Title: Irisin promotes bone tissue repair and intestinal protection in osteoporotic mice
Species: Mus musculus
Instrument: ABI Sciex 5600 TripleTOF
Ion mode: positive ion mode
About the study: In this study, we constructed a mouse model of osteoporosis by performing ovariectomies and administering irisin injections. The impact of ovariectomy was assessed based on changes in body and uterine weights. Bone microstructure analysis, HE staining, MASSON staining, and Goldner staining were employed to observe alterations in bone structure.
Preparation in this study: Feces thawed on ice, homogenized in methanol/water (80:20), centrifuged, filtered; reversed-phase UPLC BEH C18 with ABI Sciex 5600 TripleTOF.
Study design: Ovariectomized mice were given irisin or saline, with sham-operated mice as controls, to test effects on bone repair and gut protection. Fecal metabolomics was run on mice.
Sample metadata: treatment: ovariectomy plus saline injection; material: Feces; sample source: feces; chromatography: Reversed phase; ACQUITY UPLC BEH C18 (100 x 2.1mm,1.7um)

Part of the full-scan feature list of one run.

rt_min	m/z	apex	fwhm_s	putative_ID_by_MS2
4.65	353.2473	1.5e8	5	C24H33O2+
4.65	371.2583	7.3e7	8	C24H35O3+
4.65	815.5659	5.6e7	7
4.65	813.5498	4.0e7	3	C48H77O10+
4.65	335.2369	1.6e7	6
4.66	389.2684	1.4e8	7	C24H37O4+
4.66	424.3056	1.3e7	7	C24H42NO5+
4.66	183.1015	1.1e7	5
4.69	391.2842	7.3e8	5	C24H39O4+
4.69	407.2790	1.1e8	5	3-alpha-7-beta-12-keto, C24H38O5 [M+H]+
4.69	817.5811	8.3e7	3
4.69	230.2477	6.1e7	4
4.69	318.3001	4.0e7	4
4.74	456.3321	1.8e7	4	CAR 18:2;O2, C25H45NO6 [M+H]+
4.78	272.2584	4.2e7	4
4.78	329.2434	1.2e7	7	C17H33N2O4+
4.85	473.3262	4.1e7	7	C29H45O5+
4.85	405.2636	2.4e7	5
4.85	455.3154	1.6e7	6
4.87	423.2744	1.5e7	4
4.89	423.3218	5.8e7	5
4.89	110.0202	1.2e7	16
4.94	457.3310	1.3e7	9	C29H45O4+
4.95	500.3041	1.2e7	5
4.99	408.2825	1.4e7	8
5.04	373.2736	5.6e8	9
5.04	817.5808	4.0e8	4	C48H81O10+
5.04	355.2631	3.1e8	10
5.04	90.8420	2.4e7	5
5.04	834.6076	2.4e7	6
5.04	454.3523	1.8e7	5	C26H48NO5+
5.04	799.5718	1.8e7	5	C48H79O9+
5.04	90.9535	1.3e7	3
5.04	839.5630	1.0e7	4	C48H80NaO10+
5.05	426.3212	4.5e7	14
5.07	608.3347	3.3e7	5
5.07	244.0372	1.2e7	4	C10H11ClNO4+
5.09	200.0474	3.1e8	6
5.09	154.0418	6.3e7	5	C8H9ClN+
5.09	437.3011	1.6e7	6	C24H41N2O5+
5.09	319.1904	1.1e7	6	C19H27O4+
5.09	198.0316	1.0e7	5	C9H9ClNO2+
5.17	357.2788	4.8e8	5
5.17	801.5868	2.9e7	5
5.17	375.2896	1.5e7	12
5.17	339.2685	1.2e7	5
5.17	81.0704	9.8e6	50
5.20	302.3053	1.6e7	4
5.20	415.3210	9.5e6	5
5.21	387.2531	1.5e7	5	C24H35O4+
5.25	482.3303	1.0e7	5	C27H48NO4S+
5.26	395.2949	1.1e7	8
5.28	473.3266	1.3e7	7	C29H45O5+
5.34	421.3063	6.3e7	12	C24H41N2O4+
5.37	315.2530	2.6e7	5
5.38	297.2425	2.7e7	5	C18H33O3+
5.38	279.2321	1.8e7	5
5.38	356.2794	1.2e7	4
5.39	330.2276	3.5e7	7	C17H32NO5+
5.41	403.2959	4.0e7	9
5.41	443.2882	1.4e7	12
5.43	455.3156	2.2e7	5	C29H43O4+
5.43	413.3051	1.6e7	8
5.48	376.2596	5.8e7	5
5.48	393.2864	3.8e7	5
5.48	421.3171	1.8e7	5
5.48	398.2414	1.2e7	6
5.48	475.3646	1.1e7	7
5.50	357.2790	2.5e8	8
5.50	375.2895	6.8e7	6
5.50	339.2684	9.6e6	8
5.54	415.3209	1.1e7	10	C27H43O3+
5.54	405.2637	9.7e6	4
5.59	391.2843	3.8e8	5
5.59	413.2661	1.3e7	6
5.61	415.2116	2.3e7	5
5.66	208.0605	1.1e7	8	C10H10NO4+
5.68	389.2689	3.2e7	5	C24H37O4+
5.68	371.2583	1.6e7	5
5.71	100.1125	4.2e7	25	C6H14N+
5.76	102.0342	1.9e7	23
5.76	110.0203	1.8e7	48
5.79	98.5124	1.2e7	50
5.82	100.1125	4.7e7	10	C6H14N+
5.82	128.1435	1.7e7	83	C8H18N+
5.82	90.5263	1.2e7	48
5.82	98.0969	9.9e6	59	C6H12N+
5.83	471.3108	1.1e7	5	C29H43O5+
5.90	415.3210	1.5e7	5	C27H43O3+
6.05	87.2876	1.6e7	4
6.05	582.3427	1.0e7	8	C34H48NO7+
6.09	357.2787	1.3e9	12
6.09	785.5913	4.8e8	5
6.09	375.2892	8.3e7	12
6.09	339.2680	7.3e7	11
6.09	87.2876	3.0e7	4
6.09	87.3991	1.7e7	4
6.09	807.5738	1.5e7	8
6.09	415.2814	1.1e7	5
6.09	91.0547	1.0e7	10
6.09	215.1794	9.5e6	10
6.12	783.5759	1.5e7	5
6.13	373.2734	5.0e7	8
6.13	355.2633	2.1e7	7
6.13	408.3106	1.4e7	6	C24H42NO4+
6.17	293.2110	1.4e7	8	C18H29O3+
6.19	257.1536	1.1e7	37
6.27	100.1124	5.1e7	23	C6H14N+
6.27	128.1435	1.7e7	13	C8H18N+
6.27	457.3312	1.4e7	6	C29H45O4+
6.38	142.1591	1.8e7	26	C9H20N+
6.61	279.2321	4.3e7	7	C18H31O2+
6.80	100.1125	6.7e7	38	C6H14N+
6.81	457.3312	3.2e7	6	C29H45O4+
6.81	277.2165	1.6e7	13	C18H29O2+
6.82	281.2476	4.0e7	11	C18H33O2+
6.82	299.2581	1.4e7	11	C18H35O3+
6.90	295.2270	1.8e7	16	C18H31O3+
6.91	708.4892	1.7e7	6
6.93	455.3157	1.4e7	6
6.95	664.4629	2.4e7	7	C34H66NO11+
6.96	100.1124	6.2e7	4	C6H14N+
6.96	620.4370	3.4e7	6
6.98	576.4111	4.2e7	6
6.99	581.3660	1.0e7	6
6.99	559.3843	1.0e7	5
7.01	532.3849	4.4e7	8
7.01	515.3577	1.2e7	6
7.01	537.3399	1.1e7	7
7.03	488.3584	3.1e7	8
7.03	493.3135	1.3e7	8
7.03	471.3317	9.6e6	8
7.04	444.3322	2.1e7	10
7.04	449.2877	1.1e7	9
7.10	142.1591	2.0e7	29	C9H20N+
7.16	142.1592	2.1e7	4	C9H20N+
7.19	128.1435	2.8e7	55	C8H18N+
7.19	110.0203	1.9e7	217
7.20	102.0342	2.3e7	133
7.20	90.5263	1.3e7	133
7.20	98.5125	1.2e7	176
7.24	100.1125	7.9e7	13	C6H14N+
7.33	153.1387	9.5e6	68	C9H17N2+
7.38	100.1125	8.1e7	9	C6H14N+
7.38	297.2428	2.7e7	11
7.38	279.2322	2.1e7	10
7.44	153.1387	1.0e7	7	C9H17N2+
7.45	100.1125	8.4e7	8	C6H14N+
7.48	441.3366	2.0e7	6	C29H45O3+
7.55	153.1387	1.1e7	6	C9H17N2+
7.60	283.2633	1.2e7	7
7.68	128.1435	3.5e7	30	C8H18N+
7.68	142.1592	2.8e7	32	C9H20N+
7.70	153.1387	1.1e7	8	C9H17N2+
7.79	100.1125	1.0e8	11	C6H14N+
7.79	128.1435	3.7e7	6	C8H18N+
7.79	142.1592	2.9e7	6	C9H20N+
7.79	153.1387	1.1e7	6	C9H17N2+
7.84	142.1592	2.9e7	4	C9H20N+
7.86	128.1435	3.7e7	4	C8H18N+
7.89	153.1387	1.1e7	11	C9H17N2+
8.01	403.2329	1.8e7	9
8.06	128.1435	4.1e7	15	C8H18N+
8.12	153.1387	1.2e7	9	C9H17N2+
8.13	142.1592	3.2e7	16	C9H20N+
8.19	142.1592	3.2e7	5	C9H20N+
8.20	439.3210	1.6e7	6
8.25	112.0182	1.2e7	95
8.27	100.1125	1.2e8	18	C6H14N+
8.30	128.1435	4.4e7	6	C8H18N+
8.31	153.1387	1.3e7	12	C9H17N2+
8.38	153.1387	1.4e7	7	C9H17N2+
8.42	142.1592	3.7e7	14	C9H20N+
8.44	128.1435	4.8e7	7	C8H18N+
8.49	142.1592	3.8e7	3	C9H20N+
8.49	153.1388	1.3e7	3	C9H17N2+
8.54	142.1592	3.8e7	4	C9H20N+
8.62	128.1435	4.9e7	7	C8H18N+
8.64	100.1125	1.4e8	23	C6H14N+
8.68	153.1387	1.6e7	9	C9H17N2+
8.71	98.0969	3.1e7	4
8.80	142.1592	4.3e7	17	C9H20N+
8.81	128.1435	5.4e7	13	C8H18N+
8.87	153.1387	1.7e7	6	C9H17N2+
8.93	760.5850	2.5e7	156	PC 34:1, C42H82NO8P [M+H]+
8.98	142.1592	4.7e7	9	C9H20N+
9.01	128.1435	6.0e7	6	C8H18N+
9.01	98.0969	3.4e7	3
9.01	810.6005	2.4e7	157	PC 38:4, C46H84NO8P [M+H]+
9.01	787.6042	1.9e7	150
9.01	761.5887	1.1e7	153
9.05	100.1125	1.7e8	25	C6H14N+
9.09	84.0814	2.2e7	12
9.13	153.1387	2.1e7	6	C9H17N2+
9.14	128.1435	6.6e7	7	C8H18N+
9.18	100.1125	1.8e8	5	C6H14N+
9.20	98.0969	3.8e7	13
9.24	100.1124	1.9e8	5	C6H14N+
9.24	128.1435	6.9e7	6	C8H18N+
9.24	142.1592	5.5e7	13	C9H20N+
